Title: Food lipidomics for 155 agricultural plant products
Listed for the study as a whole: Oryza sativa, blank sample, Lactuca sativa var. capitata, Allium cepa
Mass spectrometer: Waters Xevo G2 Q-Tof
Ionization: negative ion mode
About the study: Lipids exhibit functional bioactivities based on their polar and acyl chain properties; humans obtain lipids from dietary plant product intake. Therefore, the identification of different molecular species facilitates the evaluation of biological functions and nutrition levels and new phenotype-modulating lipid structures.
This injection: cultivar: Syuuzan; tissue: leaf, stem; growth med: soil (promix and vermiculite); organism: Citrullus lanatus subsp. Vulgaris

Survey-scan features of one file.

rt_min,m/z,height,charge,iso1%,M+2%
4.70,763.618,3.6e2,-,-,-
4.70,935.511,2.9e2,-,-,-
4.70,915.545,2.4e2,-,-,-
4.72,692.447,2.0e2,-,-,-
4.72,106.038,1.9e2,-,-,-
4.74,1560.185,7.5e2,1,73,-
4.74,956.542,4.2e2,-,-,-
4.74,322.717,2.6e2,-,-,-
4.76,967.528,5.7e2,-,-,-
4.76,1014.551,3.9e2,-,-,-
4.77,970.500,7.4e2,-,-,-
4.77,842.593,6.2e2,-,-,-
4.77,859.585,2.3e2,-,-,-
4.79,869.546,2.2e2,-,-,-
4.79,123.058,2.0e2,-,-,-
4.81,176.845,7.6e2,-,-,-
4.81,1592.248,7.3e2,-,-,-
4.82,299.197,2.2e2,-,-,-
4.82,485.279,1.9e2,-,-,-
4.85,741.536,6.4e2,-,-,-
4.85,941.564,3.4e2,-,-,-
4.85,819.543,3.4e2,-,-,-
4.85,848.594,2.8e2,-,-,-
4.85,944.636,2.4e2,-,-,-
4.85,1098.710,2.2e2,-,-,-
4.86,841.583,7.7e2,-,-,-
4.86,928.630,6.9e2,-,-,-
4.86,1017.668,6.6e2,1,67,-
4.86,818.566,5.0e2,-,-,-
4.86,898.680,3.9e2,-,-,-
4.86,661.498,2.2e2,-,-,-
4.86,914.624,2.1e2,-,-,-
4.87,671.460,6.0e2,-,-,-
4.87,1593.284,2.2e2,-,-,-
4.88,693.444,7.0e2,1,17,-
4.88,845.587,3.7e2,-,-,-
4.88,801.578,1.9e2,-,-,-
4.88,1017.679,5.9e2,1,75,38
4.88,842.578,5.3e2,-,-,-
4.88,969.505,3.9e2,-,-,-
4.88,670.454,2.6e2,-,-,-
4.88,123.056,2.4e2,-,-,-
4.88,685.487,2.0e2,-,-,-
4.88,977.591,1.9e2,-,-,-
4.89,691.426,4.1e2,-,-,-
4.89,821.561,2.0e2,-,-,-
4.89,759.609,6.5e2,-,-,-
4.89,877.554,3.8e2,-,-,-
4.89,876.535,2.8e2,-,-,-
4.89,101.934,2.2e2,-,-,-
4.90,873.599,4.4e2,-,-,-
4.91,824.540,3.5e2,-,-,-
4.91,136.053,3.2e2,-,-,-
4.91,142.884,3.1e2,-,-,-
4.92,299.202,5.2e2,-,-,-
4.92,874.576,5.1e2,-,-,-
4.92,144.884,4.4e2,-,-,-
4.92,714.508,2.8e2,-,-,-
4.92,846.555,2.7e2,-,-,-
4.92,999.522,6.3e2,-,-,-
4.92,953.535,5.1e2,-,-,-
4.92,827.573,3.5e2,-,-,-
4.92,322.718,2.6e2,-,-,-
4.92,758.612,7.4e2,-,-,-
4.92,197.809,6.0e2,-,-,-
4.92,822.571,4.6e2,1,73,-
4.92,1014.505,3.1e2,-,-,-
4.93,693.453,5.1e2,-,-,-
4.93,806.599,3.0e2,-,-,-
4.93,1020.492,2.8e2,-,-,-
4.93,804.585,5.3e2,1,55,-
4.93,858.608,5.0e2,-,-,-
4.93,451.351,3.9e2,-,-,-
4.93,1015.505,3.3e2,-,-,-
4.93,779.625,2.2e2,-,-,-
4.93,765.628,2.1e2,-,-,-
4.94,439.417,7.7e2,-,-,-
4.94,968.529,2.4e2,-,-,-
4.94,670.454,4.3e2,-,-,-
4.94,939.534,3.3e2,-,-,-
4.94,928.659,2.8e2,-,-,-
4.94,121.042,2.7e2,-,-,-
4.94,848.587,2.6e2,-,-,-
4.94,829.565,6.3e2,-,-,-
4.94,671.450,3.8e2,-,-,-
4.94,954.509,2.8e2,-,-,-
4.94,987.477,2.4e2,-,-,-
4.94,1049.529,2.2e2,-,-,-
4.94,981.542,2.1e2,-,-,-
4.94,764.616,2.0e2,-,-,-
4.95,845.624,2.9e2,-,-,-
4.95,1013.556,2.7e2,-,-,-
4.95,758.602,6.1e2,-,-,-
4.95,1000.522,2.9e2,-,-,-
4.95,874.610,2.6e2,-,-,-
4.95,881.636,2.3e2,-,-,-
4.96,956.615,3.5e2,-,-,-
4.97,860.630,6.1e2,1,63,-
4.97,745.644,3.7e2,-,-,-
4.97,957.625,3.4e2,1,68,-
